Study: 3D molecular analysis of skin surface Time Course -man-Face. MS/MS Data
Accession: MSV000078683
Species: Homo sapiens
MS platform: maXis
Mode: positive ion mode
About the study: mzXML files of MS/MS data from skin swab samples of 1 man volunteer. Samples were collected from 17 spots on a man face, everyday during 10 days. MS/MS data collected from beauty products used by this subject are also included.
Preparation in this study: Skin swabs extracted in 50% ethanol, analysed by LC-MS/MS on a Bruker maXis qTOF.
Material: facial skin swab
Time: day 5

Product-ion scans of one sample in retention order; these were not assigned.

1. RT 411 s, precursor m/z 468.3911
88.0813 | 36; 133.0893 | 30; 177.1220 | 34; 182.9919 | 36; 258.2587 | 31; 261.0585 | 40; 284.1849 | 30; 301.2686 | 31; 346.3033 | 28; 351.2543 | 30; 385.1900 | 32; 392.7539 | 30; 413.2197 | 30; 427.1937 | 29; 437.2965 | 36; 451.3608 | 100; 452.3613 | 45; 465.2822 | 44; 466.2167 | 33; 466.2706 | 38; 466.7885 | 33; 468.3912 | 73

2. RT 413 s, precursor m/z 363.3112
74.9680 | 19; 133.0970 | 19; 151.1026 | 22; 155.9582 | 14; 177.1087 | 15; 195.1178 | 44; 197.0865 | 17; 226.2094 | 15; 226.9522 | 14; 228.9627 | 18; 273.1778 | 18; 292.9684 | 14; 297.2318 | 19; 299.8901 | 5; 321.1725 | 16; 335.0698 | 9; 353.7953 | 10; 360.3694 | 22; 361.2010 | 22; 361.2412 | 30; 363.3153 | 100

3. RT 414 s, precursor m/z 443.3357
85.0371 | 5; 111.0082 | 5; 133.0624 | 5; 183.1236 | 7; 185.7942 | 4; 205.1043 | 7; 208.9847 | 5; 273.1150 | 5; 285.2289 | 5; 305.1967 | 6; 330.1004 | 5; 332.9088 | 5; 373.2563 | 5; 373.2947 | 7; 376.7752 | 6; 397.2107 | 4; 407.2620 | 7; 440.4289 | 5; 441.1685 | 5; 441.2521 | 5; 441.3022 | 6; 443.3340 | 100

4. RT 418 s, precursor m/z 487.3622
138.9812 | 4; 143.1081 | 4; 158.9700 | 4; 179.0740 | 4; 245.1584 | 3; 283.2760 | 4; 305.0229 | 5; 306.8157 | 5; 331.2514 | 4; 341.0893 | 4; 343.9624 | 4; 370.8914 | 4; 388.1012 | 4; 393.8902 | 4; 400.2476 | 4; 405.2042 | 4; 410.0946 | 4; 476.8824 | 5; 482.0380 | 4; 484.4136 | 4; 485.2755 | 9; 487.3610 | 100

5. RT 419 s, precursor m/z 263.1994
97.9695 | 27; 133.1519 | 30; 191.1824 | 28; 222.1912 | 30; 241.1146 | 24; 248.1465 | 3; 259.8407 | 25; 261.1183 | 23; 261.1609 | 18; 261.2606 | 9; 263.1985 | 100

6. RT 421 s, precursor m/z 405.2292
129.0161 | 7; 135.0811 | 6; 203.8377 | 6; 217.0246 | 6; 223.2344 | 5; 274.1025 | 5; 288.2991 | 10; 309.2362 | 7; 312.1023 | 9; 325.2130 | 8; 325.2709 | 100; 326.2740 | 38; 332.1465 | 8; 339.2390 | 5; 340.2515 | 6; 341.1405 | 6; 361.2307 | 7; 369.2678 | 5; 389.2624 | 7; 402.2726 | 7; 403.2193 | 7; 403.2679 | 8

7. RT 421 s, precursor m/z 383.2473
107.0713 | 100; 108.0711 | 28; 109.0728 | 24; 116.9401 | 20; 155.1770 | 32; 176.9813 | 24; 180.1194 | 22; 187.0252 | 31; 190.8414 | 24; 213.1222 | 28; 263.2009 | 21; 289.1615 | 20; 303.2867 | 14; 331.1425 | 27; 341.1663 | 23; 345.2516 | 30; 349.1530 | 30; 365.2896 | 18; 367.2932 | 16; 381.2386 | 23; 381.2969 | 14; 381.3811 | 52

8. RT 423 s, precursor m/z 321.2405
131.0723 | 5; 163.1473 | 2; 165.1644 | 8; 176.2273 | 6; 263.1263 | 4; 273.1816 | 7; 273.9441 | 4; 279.1655 | 7; 314.8293 | 1; 319.2206 | 24; 321.2399 | 100

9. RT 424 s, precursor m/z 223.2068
107.0802 | 48; 108.9959 | 39; 109.1029 | 60; 109.1111 | 78; 111.0816 | 67; 112.1160 | 43; 121.1019 | 44; 123.1170 | 36; 125.0947 | 41; 136.1194 | 42; 140.1473 | 46; 156.9973 | 6; 163.1437 | 41; 167.1374 | 49; 197.1337 | 63; 204.0224 | 37; 204.8619 | 24; 205.1959 | 94; 205.8002 | 24; 206.1982 | 100; 221.1814 | 48

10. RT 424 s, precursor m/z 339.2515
109.0250 | 9; 132.9911 | 4; 141.1245 | 4; 181.0180 | 7; 182.8758 | 7; 195.1713 | 9; 199.0357 | 11; 217.0451 | 5; 235.1227 | 10; 238.7684 | 5; 245.9317 | 10; 250.8690 | 10; 273.1872 | 20; 295.2239 | 10; 296.2295 | 14; 296.3604 | 3; 312.1584 | 9; 317.1788 | 7; 320.2986 | 7; 337.1041 | 4; 337.3281 | 5; 339.2502 | 100

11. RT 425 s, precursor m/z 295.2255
108.0878 | 17; 109.0750 | 13; 123.1105 | 16; 131.0817 | 18; 135.1171 | 36; 137.1292 | 14; 144.0932 | 16; 149.9036 | 17; 154.1292 | 15; 160.1366 | 17; 168.1375 | 14; 188.8069 | 19; 190.0451 | 21; 195.2355 | 14; 223.2020 | 19; 226.9463 | 30; 231.2057 | 19; 237.1477 | 17; 253.1030 | 17; 257.1786 | 20; 263.1883 | 15; 295.2284 | 100

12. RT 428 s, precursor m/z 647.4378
149.1321 | 29; 215.9998 | 35; 309.2400 | 33; 347.2963 | 33; 349.1793 | 29; 353.7650 | 33; 469.5570 | 35; 501.2917 | 42; 523.3190 | 28; 533.6088 | 35; 535.3849 | 28; 567.9688 | 44; 569.9246 | 28; 578.3676 | 31; 608.3782 | 30; 610.8597 | 38; 621.0400 | 28; 631.4495 | 31; 637.2994 | 41; 644.9039 | 26; 645.3931 | 38; 647.4351 | 100

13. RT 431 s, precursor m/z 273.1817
82.1042 | 4; 112.1161 | 5; 117.0930 | 5; 129.1338 | 5; 138.1355 | 6; 150.1327 | 4; 160.1339 | 5; 167.1324 | 4; 192.1911 | 6; 195.1965 | 4; 201.8791 | 4; 212.2059 | 18; 229.2191 | 5; 230.2204 | 34; 231.2299 | 12; 247.1538 | 4; 247.2353 | 4; 248.2318 | 9; 249.2452 | 5; 266.2515 | 5; 271.2434 | 4; 273.1802 | 100

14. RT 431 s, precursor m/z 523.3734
87.0123 | 14; 161.9803 | 13; 177.1138 | 20; 189.2446 | 13; 228.1651 | 18; 273.1782 | 79; 274.1785 | 16; 297.1629 | 14; 298.1827 | 16; 299.1921 | 15; 327.1996 | 17; 329.1285 | 14; 435.2814 | 14; 443.2696 | 16; 475.3451 | 14; 480.0649 | 13; 484.3428 | 18; 488.3553 | 18; 509.4218 | 17; 521.2675 | 16; 521.3328 | 21; 523.3788 | 100

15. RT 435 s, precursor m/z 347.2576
81.1047 | 1; 219.1912 | 5; 225.2809 | 1; 232.0721 | 7; 244.0598 | 8; 267.7249 | 9; 292.0220 | 12; 301.2254 | 8; 301.2565 | 2; 303.1144 | 9; 309.2472 | 3; 315.1657 | 9; 319.1923 | 7; 331.1756 | 7; 343.7818 | 2; 345.2410 | 7; 345.7516 | 2; 347.2538 | 100

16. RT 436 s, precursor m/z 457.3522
218.0640 | 10; 225.1688 | 16; 295.2072 | 14; 313.1992 | 14; 319.1851 | 7; 323.2516 | 17; 343.2432 | 14; 419.2176 | 10; 423.2780 | 17; 423.7769 | 16; 426.7903 | 5; 455.1695 | 5; 455.2077 | 13; 455.3181 | 8; 455.3521 | 18; 455.7897 | 18; 457.3518 | 100

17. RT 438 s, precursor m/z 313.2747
95.0854 | 23; 121.0959 | 29; 123.0397 | 27; 123.1170 | 21; 149.1272 | 5; 201.1529 | 17; 206.1945 | 8; 239.2301 | 28; 247.2069 | 39; 249.2577 | 32; 253.2611 | 37; 257.2517 | 25; 259.1834 | 13; 265.2038 | 27; 282.7267 | 23; 293.1758 | 26; 297.2726 | 20; 299.2490 | 29; 300.1965 | 25; 311.1572 | 21; 311.2552 | 100; 313.2705 | 98

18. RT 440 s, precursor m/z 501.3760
120.0360 | 14; 186.0249 | 18; 225.7424 | 13; 236.1830 | 13; 277.2087 | 12; 381.7324 | 14; 395.2303 | 19; 399.2089 | 13; 407.3262 | 9; 428.2920 | 14; 435.1649 | 14; 480.0167 | 14; 481.2254 | 12; 491.5490 | 10; 494.8729 | 11; 497.9904 | 11; 498.3058 | 11; 498.3706 | 19; 498.4257 | 12; 499.2214 | 15; 499.3701 | 51; 501.3796 | 100

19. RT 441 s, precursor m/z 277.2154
83.0265 | 10; 142.0363 | 10; 174.0808 | 16; 194.8295 | 14; 221.2584 | 3; 236.0607 | 9; 254.9267 | 10; 274.1982 | 7; 275.2241 | 8; 277.2137 | 100

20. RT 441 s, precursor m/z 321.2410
123.0839 | 10; 132.0930 | 1; 135.1158 | 10; 150.8431 | 7; 153.0167 | 7; 161.1328 | 7; 173.1288 | 13; 212.2717 | 8; 216.7667 | 11; 260.2291 | 9; 261.7435 | 10; 265.2488 | 10; 275.1580 | 8; 277.2154 | 12; 296.2611 | 9; 298.0143 | 8; 305.2453 | 6; 312.9538 | 11; 319.1695 | 12; 319.2212 | 7; 319.2546 | 5; 321.2408 | 100

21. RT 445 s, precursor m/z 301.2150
95.0895 | 6; 97.8910 | 4; 107.0880 | 4; 108.9567 | 4; 112.1205 | 5; 121.1027 | 5; 147.0374 | 4; 149.1312 | 5; 165.1267 | 4; 195.2080 | 6; 200.9417 | 5; 213.1808 | 5; 219.1882 | 7; 219.1973 | 6; 233.2563 | 5; 235.2028 | 4; 237.2247 | 4; 243.2027 | 5; 253.2085 | 10; 275.1719 | 5; 299.1988 | 100; 301.2138 | 42

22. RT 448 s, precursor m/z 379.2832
125.9779 | 6; 142.9963 | 5; 164.1227 | 8; 187.1478 | 7; 193.1359 | 7; 206.2003 | 4; 207.1617 | 5; 220.0818 | 6; 265.1355 | 5; 271.2435 | 5; 277.2155 | 5; 293.1942 | 7; 300.2105 | 8; 331.2369 | 6; 337.9208 | 5; 339.1842 | 5; 351.8622 | 6; 359.3156 | 6; 361.0343 | 8; 377.2545 | 6; 377.3175 | 12; 379.2834 | 100

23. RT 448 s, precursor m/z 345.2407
122.0989 | 8; 135.1136 | 5; 195.0241 | 7; 202.0063 | 7; 233.2224 | 10; 281.1429 | 8; 287.1987 | 6; 299.1837 | 9; 301.2183 | 7; 302.0271 | 7; 303.1280 | 7; 307.1331 | 5; 307.2272 | 4; 317.2039 | 4; 343.1803 | 7; 343.2209 | 16; 345.2394 | 100

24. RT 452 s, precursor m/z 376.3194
124.1374 | 4; 149.0958 | 4; 173.0401 | 6; 203.9347 | 5; 221.9402 | 4; 236.8200 | 3; 242.1731 | 5; 247.2417 | 5; 265.2524 | 3; 274.7789 | 5; 275.7629 | 5; 314.0185 | 4; 333.2725 | 5; 335.1718 | 4; 337.1679 | 3; 337.1939 | 4; 340.2704 | 6; 357.3117 | 3; 369.0428 | 3; 371.9850 | 2; 374.3043 | 4; 376.3158 | 100

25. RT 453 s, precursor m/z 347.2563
116.9705 | 7; 129.1475 | 8; 141.1626 | 14; 151.0952 | 8; 172.9982 | 5; 181.8575 | 14; 215.0620 | 9; 221.1522 | 3; 287.2005 | 10; 305.1971 | 12; 307.2276 | 4; 313.1761 | 12; 327.2107 | 9; 327.6681 | 4; 327.9348 | 4; 333.3706 | 5; 343.2987 | 4; 344.0440 | 5; 345.2456 | 31; 345.2855 | 10; 347.2560 | 100

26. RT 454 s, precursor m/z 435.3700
133.0864 | 100; 159.8623 | 33; 165.1240 | 22; 197.2264 | 22; 207.0245 | 24; 225.1630 | 23; 233.1680 | 21; 239.1474 | 39; 267.1359 | 22; 285.2802 | 25; 299.1875 | 28; 319.1925 | 26; 325.2014 | 35; 325.2265 | 28; 329.3039 | 20; 367.2748 | 22; 369.2846 | 28; 393.0933 | 20; 433.2125 | 21; 433.2768 | 24; 433.3533 | 26; 435.3746 | 100

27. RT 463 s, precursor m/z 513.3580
83.0683 | 8; 175.1053 | 8; 183.0994 | 8; 221.2260 | 6; 257.2507 | 12; 301.2218 | 8; 310.2874 | 6; 314.2158 | 6; 341.2474 | 7; 351.2204 | 6; 353.2511 | 8; 354.2502 | 23; 355.2565 | 7; 371.2615 | 11; 386.2450 | 6; 415.2757 | 7; 416.2927 | 8; 429.3029 | 10; 455.3079 | 9; 463.0116 | 8; 511.3432 | 24; 513.3524 | 100

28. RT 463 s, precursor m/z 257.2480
101.0609 | 22; 103.0747 | 29; 123.1149 | 31; 139.1127 | 24; 139.1502 | 26; 158.9650 | 12; 171.1626 | 22; 182.1661 | 18; 205.2013 | 27; 219.2176 | 50; 221.2230 | 35; 234.0469 | 18; 237.2273 | 30; 243.1588 | 25; 257.2461 | 100

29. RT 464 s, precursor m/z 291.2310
220.9360 | 45; 234.0256 | 31; 256.9296 | 33; 257.1434 | 35; 273.2171 | 31; 289.3107 | 9; 291.2349 | 100

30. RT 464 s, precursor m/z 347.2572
80.0167 | 3; 134.0975 | 2; 160.1214 | 3; 171.9446 | 3; 189.0886 | 3; 193.1857 | 2; 216.0769 | 3; 242.0211 | 3; 256.8530 | 3; 289.1752 | 3; 301.2183 | 4; 305.2455 | 5; 307.2342 | 3; 310.1155 | 3; 320.2953 | 3; 323.6702 | 3; 327.1852 | 3; 337.4088 | 3; 339.3419 | 2; 345.1927 | 3; 345.2335 | 7; 347.2557 | 100

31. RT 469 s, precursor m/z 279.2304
185.1709 | 32; 189.1325 | 36; 201.1220 | 28; 213.8901 | 31; 223.1811 | 6; 243.2023 | 33; 245.2302 | 65; 249.7955 | 50; 259.2477 | 14; 276.2455 | 36; 277.1379 | 100; 277.1771 | 76; 279.2289 | 30

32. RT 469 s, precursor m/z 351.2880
81.9835 | 6; 83.0339 | 7; 109.8725 | 7; 148.1203 | 10; 214.7555 | 6; 242.1017 | 4; 243.2209 | 8; 281.0362 | 6; 285.8546 | 5; 287.2224 | 7; 290.2865 | 5; 306.2757 | 7; 309.2336 | 6; 310.2453 | 5; 313.2865 | 6; 315.2044 | 4; 318.1192 | 8; 331.3022 | 5; 336.0722 | 8; 349.1693 | 7; 349.2642 | 12; 351.2859 | 100

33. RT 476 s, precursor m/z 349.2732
138.8828 | 3; 139.1269 | 2; 187.1370 | 6; 201.8680 | 5; 235.0926 | 7; 243.1745 | 9; 276.8481 | 7; 293.8377 | 6; 305.2447 | 7; 306.9694 | 7; 322.3185 | 4; 345.7109 | 3; 346.3514 | 3; 347.1768 | 6; 347.2062 | 7; 347.2537 | 19; 347.3856 | 4; 349.2718 | 100

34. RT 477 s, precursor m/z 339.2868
104.0032 | 6; 110.9748 | 5; 119.0808 | 7; 133.9802 | 6; 137.9579 | 5; 192.1803 | 10; 200.9810 | 5; 237.1014 | 5; 240.2412 | 6; 254.9048 | 8; 289.1315 | 7; 297.1872 | 8; 299.1564 | 4; 300.1939 | 7; 301.2082 | 8; 303.7558 | 5; 312.6867 | 5; 323.2267 | 5; 335.1171 | 4; 337.1496 | 4; 337.1971 | 7; 339.2873 | 100

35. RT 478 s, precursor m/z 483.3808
124.8302 | 6; 162.1376 | 7; 216.8168 | 5; 261.2482 | 6; 321.2117 | 7; 354.6980 | 6; 389.0824 | 5; 406.1667 | 6; 406.4596 | 6; 426.3630 | 6; 440.6549 | 7; 441.3320 | 5; 452.2911 | 6; 454.4057 | 7; 455.7474 | 6; 480.3383 | 9; 481.1474 | 6; 481.2597 | 6; 481.2721 | 8; 481.3618 | 88; 481.8066 | 7; 483.3783 | 100

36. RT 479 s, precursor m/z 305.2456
200.8539 | 32; 235.1321 | 37; 238.0649 | 29; 250.1636 | 33; 290.2084 | 42; 305.2415 | 100

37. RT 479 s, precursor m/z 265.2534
91.0535 | 21; 111.1173 | 16; 112.0803 | 23; 125.1594 | 18; 129.0569 | 10; 135.0141 | 31; 149.1394 | 28; 151.1513 | 27; 164.2145 | 20; 168.1167 | 3; 177.1668 | 24; 209.8805 | 22; 212.1588 | 19; 247.2397 | 27; 248.1937 | 9; 249.8961 | 13; 263.1230 | 100; 263.1674 | 19; 265.2505 | 94

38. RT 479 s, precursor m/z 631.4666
95.0854 | 20; 244.1685 | 25; 256.1645 | 20; 263.1332 | 18; 272.2146 | 16; 273.1808 | 19; 281.1395 | 22; 319.2241 | 18; 327.2222 | 61; 336.2071 | 25; 340.2224 | 20; 344.3131 | 16; 349.2735 | 20; 351.2800 | 20; 355.9846 | 20; 511.5660 | 17; 561.3994 | 23; 562.3051 | 17; 576.7488 | 18; 623.6813 | 17; 629.4988 | 17; 631.4698 | 100

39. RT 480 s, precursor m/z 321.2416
129.0863 | 15; 139.1126 | 11; 163.1451 | 10; 177.1668 | 10; 181.1655 | 7; 202.2384 | 13; 247.2446 | 11; 299.8967 | 4; 319.1138 | 9; 319.1494 | 13; 319.1887 | 14; 319.2205 | 11; 319.2525 | 9; 321.2423 | 100

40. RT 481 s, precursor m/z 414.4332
119.0850 | 20; 245.2520 | 21; 273.1644 | 24; 279.2206 | 14; 314.1875 | 18; 337.9391 | 23; 347.2999 | 30; 349.2053 | 16; 349.2703 | 44; 366.4014 | 29; 367.4046 | 16; 373.2294 | 21; 379.3681 | 26; 381.3205 | 21; 383.3987 | 22; 393.8903 | 15; 396.4177 | 22; 396.6720 | 13; 397.4171 | 44; 411.4177 | 20; 412.1527 | 28; 414.4340 | 100

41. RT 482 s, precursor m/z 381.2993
82.9269 | 12; 191.1882 | 18; 241.0809 | 14; 311.2454 | 16; 313.1972 | 5; 314.0748 | 10; 315.0667 | 7; 315.2271 | 19; 316.2270 | 14; 339.1661 | 17; 347.1296 | 17; 364.3131 | 16; 365.2901 | 11; 378.6941 | 9; 379.1745 | 16; 379.2792 | 16; 381.2966 | 100

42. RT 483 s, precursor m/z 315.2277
196.1797 | 20; 216.2137 | 27; 235.2393 | 8; 259.2065 | 16; 267.0710 | 25; 271.2650 | 32; 272.2643 | 31; 313.1588 | 21; 315.2256 | 100

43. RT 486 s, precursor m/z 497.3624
211.2267 | 6; 219.1237 | 6; 226.9513 | 11; 230.1662 | 7; 355.2622 | 11; 362.9113 | 8; 381.2762 | 72; 382.2714 | 17; 382.3111 | 7; 383.2144 | 6; 395.2893 | 12; 397.3192 | 6; 413.3154 | 6; 419.4057 | 6; 424.2865 | 6; 439.3176 | 34; 440.3235 | 20; 465.8991 | 6; 466.3077 | 10; 466.5683 | 7; 495.3478 | 14; 497.3612 | 100

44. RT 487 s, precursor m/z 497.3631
226.9491 | 8; 288.2046 | 6; 293.1315 | 6; 294.9471 | 6; 328.8396 | 7; 355.2525 | 11; 372.2417 | 6; 381.2728 | 38; 382.2770 | 15; 383.2838 | 6; 395.3045 | 12; 408.2868 | 7; 413.2970 | 16; 413.3697 | 6; 423.2878 | 8; 439.3168 | 25; 439.7816 | 7; 440.3206 | 7; 493.8049 | 7; 495.3508 | 14; 495.3963 | 6; 497.3587 | 100

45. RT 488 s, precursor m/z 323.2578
111.0292 | 75; 129.8903 | 69; 195.1742 | 100; 221.1607 | 67; 240.2223 | 69; 252.8875 | 31; 288.2688 | 63; 301.8783 | 60; 321.1659 | 94; 321.1934 | 31; 321.2255 | 75

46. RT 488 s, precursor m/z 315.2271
129.1225 | 35; 199.1060 | 41; 241.1919 | 25; 250.1635 | 33; 272.2656 | 71; 313.1581 | 41; 313.1968 | 42; 313.2708 | 37; 313.3589 | 28; 315.2257 | 100

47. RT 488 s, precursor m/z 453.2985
151.0290 | 4; 157.9827 | 16; 184.8946 | 23; 205.1042 | 18; 214.1520 | 25; 219.2027 | 21; 231.1873 | 20; 237.0831 | 12; 237.2224 | 16; 297.2108 | 15; 298.6949 | 9; 315.2268 | 25; 316.2404 | 12; 316.3218 | 7; 319.0391 | 14; 339.2244 | 15; 368.2054 | 20; 394.0955 | 10; 451.1907 | 12; 451.2752 | 17; 453.2980 | 100

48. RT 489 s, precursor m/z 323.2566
107.0802 | 34; 215.1842 | 10; 243.2144 | 31; 253.8663 | 31; 304.1820 | 21; 321.1362 | 22; 321.2075 | 32; 323.2540 | 100

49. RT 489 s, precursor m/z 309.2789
109.1039 | 48; 123.0927 | 55; 125.1014 | 58; 125.1303 | 38; 126.1387 | 52; 135.1157 | 33; 171.1520 | 61; 179.1430 | 54; 181.0260 | 37; 211.1654 | 37; 232.2263 | 40; 250.2609 | 23; 252.8177 | 40; 271.2694 | 28; 273.2595 | 100; 273.2990 | 54; 291.2601 | 13; 292.2766 | 37; 307.1159 | 41

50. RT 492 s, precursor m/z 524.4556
179.1222 | 59; 252.8848 | 40; 265.2850 | 51; 268.2072 | 33; 283.1659 | 58; 320.8767 | 47; 349.2988 | 50; 357.3232 | 40; 376.1695 | 43; 385.2135 | 39; 388.8549 | 36; 390.8828 | 39; 412.0241 | 48; 441.3542 | 73; 457.3679 | 35; 462.4428 | 47; 507.4211 | 74; 507.9091 | 42; 521.4364 | 44; 522.3494 | 47; 522.6051 | 33; 524.4551 | 100

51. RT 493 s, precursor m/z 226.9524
158.9649 | 100; 197.9329 | 4; 209.1982 | 37

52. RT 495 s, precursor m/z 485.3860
75.0007 | 11; 115.1115 | 7; 173.1501 | 22; 175.9978 | 13; 214.1505 | 12; 215.1231 | 9; 231.1892 | 19; 235.9018 | 11; 288.1574 | 10; 289.2446 | 10; 365.7997 | 8; 371.1790 | 13; 371.2403 | 9; 420.8939 | 7; 421.3145 | 9; 429.2752 | 9; 446.3001 | 7; 449.4296 | 10; 451.3007 | 11; 460.3430 | 8; 464.4558 | 8; 485.3814 | 100

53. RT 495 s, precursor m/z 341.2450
116.0852 | 16; 153.1620 | 21; 156.8017 | 3; 190.8992 | 18; 197.1897 | 17; 210.1805 | 20; 225.1000 | 21; 227.0001 | 21; 232.0779 | 15; 239.2486 | 26; 277.3447 | 27; 295.2549 | 21; 297.2761 | 15; 307.9218 | 3; 321.2613 | 3; 322.0894 | 13; 339.2585 | 18; 339.2942 | 15; 339.3492 | 14; 341.2448 | 100

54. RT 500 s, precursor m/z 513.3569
123.0376 | 21; 142.9344 | 14; 157.0960 | 16; 174.8485 | 17; 211.0945 | 39; 217.1274 | 15; 226.9612 | 21; 262.9332 | 18; 271.1910 | 14; 297.2211 | 32; 298.2206 | 15; 311.2438 | 16; 339.2408 | 20; 373.2833 | 14; 444.9684 | 15; 447.1626 | 19; 469.7899 | 18; 481.7628 | 19; 494.4673 | 15; 510.3604 | 15; 511.8363 | 19; 513.3589 | 100

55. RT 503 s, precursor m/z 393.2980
142.1005 | 45; 188.9897 | 22; 210.1864 | 48; 288.0021 | 26; 325.1616 | 37; 331.1393 | 11; 331.2624 | 38; 335.7512 | 12; 350.2811 | 27; 352.2619 | 37; 353.2974 | 24; 390.9532 | 30; 391.2523 | 19; 391.2838 | 44; 391.3113 | 66; 391.3507 | 18; 393.2994 | 100

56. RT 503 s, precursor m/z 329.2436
111.1174 | 11; 131.0794 | 12; 135.8480 | 1; 201.1728 | 4; 212.9655 | 15; 212.9888 | 7; 225.1598 | 10; 244.0629 | 9; 249.2579 | 9; 261.8081 | 10; 264.9347 | 9; 269.3065 | 6; 282.8843 | 15; 286.2823 | 48; 286.9358 | 5; 287.2831 | 8; 291.2266 | 10; 303.2945 | 10; 304.3109 | 12; 313.2922 | 10; 325.8116 | 6; 329.2418 | 100

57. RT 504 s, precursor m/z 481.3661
185.1387 | 9; 185.8326 | 9; 201.1900 | 6; 301.1324 | 8; 318.8514 | 9; 366.2992 | 14; 413.2614 | 9; 415.2747 | 12; 415.3071 | 6; 416.2689 | 9; 416.3907 | 6; 424.2044 | 8; 435.2241 | 11; 441.2780 | 6; 445.3008 | 7; 445.3596 | 8; 475.3624 | 6; 478.2451 | 13; 479.3461 | 15; 479.3543 | 8; 479.3710 | 11; 481.3646 | 100

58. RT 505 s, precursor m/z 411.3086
149.1372 | 33; 184.1326 | 4; 184.8869 | 10; 231.2172 | 28; 243.2275 | 31; 244.2094 | 33; 256.2446 | 6; 291.7299 | 20; 301.2223 | 28; 341.1671 | 27; 342.2082 | 30; 343.9593 | 25; 351.2545 | 7; 391.2725 | 24; 409.1206 | 22; 409.1719 | 20; 409.3179 | 27; 409.3823 | 18; 411.3061 | 100

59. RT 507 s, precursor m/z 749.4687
158.9586 | 25; 187.0280 | 23; 227.2062 | 31; 227.9457 | 25; 252.8844 | 29; 315.2432 | 30; 397.2628 | 25; 432.3010 | 25; 481.3522 | 26; 602.9069 | 46; 611.0957 | 33; 617.4986 | 25; 674.7895 | 30; 679.4531 | 34; 687.4373 | 26; 695.6860 | 43; 709.3583 | 29; 713.4521 | 33; 746.4501 | 31; 746.9824 | 34; 747.4891 | 29; 749.4593 | 100

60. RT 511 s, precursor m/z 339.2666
162.8757 | 3; 202.8728 | 10; 227.0360 | 13; 240.2223 | 9; 254.7646 | 7; 272.9439 | 17; 275.2637 | 15; 303.2977 | 11; 307.8030 | 4; 314.7202 | 12; 321.1577 | 8; 337.0990 | 15; 337.1601 | 17; 337.1966 | 18; 339.2622 | 100

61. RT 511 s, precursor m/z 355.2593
117.0736 | 31; 169.1608 | 29; 179.1325 | 19; 216.9220 | 27; 219.0524 | 35; 264.9312 | 23; 275.2736 | 25; 288.2451 | 5; 292.2564 | 33; 293.2712 | 36; 295.1830 | 38; 295.2890 | 21; 295.3130 | 21; 312.3133 | 23; 313.2874 | 47; 314.2896 | 28; 327.2750 | 21; 331.2994 | 31; 353.1512 | 23; 353.1923 | 30; 353.2715 | 29; 355.2574 | 100

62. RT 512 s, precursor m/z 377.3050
76.9977 | 12; 135.1181 | 11; 164.0054 | 10; 174.0099 | 12; 224.0470 | 11; 276.2419 | 9; 309.1803 | 13; 310.1329 | 12; 324.2719 | 9; 358.6782 | 14; 375.2313 | 15; 375.2723 | 16; 377.3033 | 100

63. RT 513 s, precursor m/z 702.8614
167.1373 | 43; 177.1692 | 43; 204.1446 | 41; 226.9469 | 52; 265.1448 | 38; 292.2935 | 34; 294.9366 | 38; 299.2005 | 41; 362.9255 | 30; 393.1948 | 34; 430.9163 | 100; 443.3067 | 41; 498.8919 | 72; 612.6457 | 40; 636.5148 | 37; 637.5346 | 30; 680.1658 | 34; 682.3943 | 38; 699.4420 | 41; 699.4802 | 37; 699.9778 | 32; 702.8585 | 31
